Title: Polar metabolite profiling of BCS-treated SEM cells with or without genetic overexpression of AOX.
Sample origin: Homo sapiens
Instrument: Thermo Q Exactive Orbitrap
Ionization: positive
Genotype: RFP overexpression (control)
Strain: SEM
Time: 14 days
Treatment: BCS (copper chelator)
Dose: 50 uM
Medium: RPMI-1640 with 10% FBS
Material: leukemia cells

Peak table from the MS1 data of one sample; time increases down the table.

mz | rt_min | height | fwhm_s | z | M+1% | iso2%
270.147 | 10.63 | 1.7e5 | 20 | - | - | -
391.100 | 10.63 | 1.6e5 | 8 | - | - | -
283.018 | 10.63 | 1.5e5 | 12 | - | - | -
475.093 | 10.63 | 1.2e5 | 11 | 1 | 32 | -
357.054 | 10.63 | 1.1e5 | 11 | - | - | -
184.066 | 10.63 | 1.0e5 | 12 | - | - | -
244.066 | 10.63 | 9.2e4 | 14 | - | - | -
184.081 | 10.63 | 8.3e4 | 12 | - | - | -
219.133 | 10.63 | 8.0e4 | 9 | - | - | -
386.144 | 10.63 | 6.1e4 | 8 | - | - | -
305.108 | 10.63 | 5.4e4 | 6 | - | - | -
246.000 | 10.63 | 5.1e4 | 12 | - | - | -
383.101 | 10.63 | 5.0e4 | 8 | - | - | -
260.043 | 10.63 | 4.8e4 | 12 | - | - | -
145.049 | 10.63 | 4.8e4 | 8 | - | - | -
184.084 | 10.63 | 4.5e4 | 8 | - | - | -
260.052 | 10.63 | 4.4e4 | 8 | - | - | -
346.086 | 10.63 | 4.3e4 | 8 | - | - | -
402.054 | 10.63 | 4.0e4 | 8 | - | - | -
234.076 | 10.66 | 4.1e5 | 12 | - | - | -
232.042 | 10.66 | 3.7e5 | 14 | - | - | -
281.029 | 10.66 | 3.0e5 | 11 | - | - | -
383.114 | 10.66 | 1.8e5 | 8 | - | - | -
230.026 | 10.66 | 1.7e5 | 12 | - | - | -
364.097 | 10.66 | 1.7e5 | 26 | - | - | -
214.032 | 10.66 | 1.4e5 | 17 | - | - | -
386.094 | 10.66 | 1.2e5 | 9 | - | - | -
337.030 | 10.66 | 1.2e5 | 11 | - | - | -
184.064 | 10.66 | 1.1e5 | 12 | - | - | -
133.060 | 10.66 | 1.0e5 | 14 | - | - | -
338.075 | 10.66 | 9.3e4 | 9 | - | - | -
233.026 | 10.66 | 8.2e4 | 11 | - | - | -
387.069 | 10.66 | 7.2e4 | 8 | - | - | -
285.093 | 10.66 | 7.1e4 | 20 | - | - | -
110.071 | 10.66 | 7.0e4 | 37 | - | - | -
339.101 | 10.66 | 6.7e4 | 14 | - | - | -
219.026 | 10.66 | 6.1e4 | 8 | - | - | -
365.008 | 10.66 | 5.4e4 | 11 | - | - | -
297.002 | 10.66 | 5.1e4 | 9 | - | - | -
280.065 | 10.66 | 4.8e4 | 6 | - | - | -
